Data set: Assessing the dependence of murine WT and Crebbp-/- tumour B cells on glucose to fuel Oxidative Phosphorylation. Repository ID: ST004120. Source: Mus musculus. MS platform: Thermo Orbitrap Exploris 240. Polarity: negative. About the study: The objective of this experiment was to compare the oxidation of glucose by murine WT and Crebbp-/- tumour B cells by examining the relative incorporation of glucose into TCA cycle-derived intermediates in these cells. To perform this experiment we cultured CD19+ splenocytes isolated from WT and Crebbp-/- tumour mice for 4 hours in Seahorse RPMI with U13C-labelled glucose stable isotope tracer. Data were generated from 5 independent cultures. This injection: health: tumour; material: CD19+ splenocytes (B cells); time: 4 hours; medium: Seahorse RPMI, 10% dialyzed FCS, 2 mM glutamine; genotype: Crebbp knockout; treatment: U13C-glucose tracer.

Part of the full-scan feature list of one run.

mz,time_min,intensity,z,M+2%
116.035,1.66,5.2e4,-,-
277.108,1.66,5.1e4,-,-
141.056,1.66,4.1e4,-,-
173.046,1.68,1.8e5,-,-
605.258,1.68,8.3e4,-,-
166.050,1.68,7.2e4,-,-
202.072,1.68,6.0e4,-,-
175.061,1.68,5.7e4,-,-
329.124,1.68,5.6e4,-,-
353.188,1.68,5.4e4,-,-
86.043,1.68,5.1e4,-,-
110.072,1.68,4.2e4,-,-
162.031,1.68,3.8e4,-,-
187.061,1.69,2.3e5,-,-
380.186,1.69,8.2e4,-,-
164.035,1.69,7.6e4,-,-
178.054,1.69,4.7e4,-,-
130.051,1.69,4.6e4,-,-
137.036,1.69,4.1e4,-,-
140.072,1.71,2.1e5,-,-
165.058,1.71,1.0e5,-,-
186.077,1.71,4.2e4,-,-
209.091,1.71,4.2e4,-,-
174.077,1.71,3.9e4,-,-
141.067,1.71,3.5e4,-,-
375.170,1.71,3.4e4,-,-
195.997,1.71,3.1e4,-,-
350.095,1.72,4.3e4,-,-
155.083,1.72,3.0e4,-,-
178.051,1.72,3.0e4,-,-
378.146,1.74,1.1e5,-,-
167.054,1.74,8.7e4,-,-
166.050,1.74,7.4e4,-,-
184.109,1.74,6.6e4,-,-
305.994,1.74,5.8e4,-,-
103.040,1.74,5.4e4,-,-
162.049,1.74,4.9e4,-,-
443.150,1.74,3.7e4,-,-
201.040,1.74,3.6e4,-,-
74.033,1.74,3.0e4,-,-
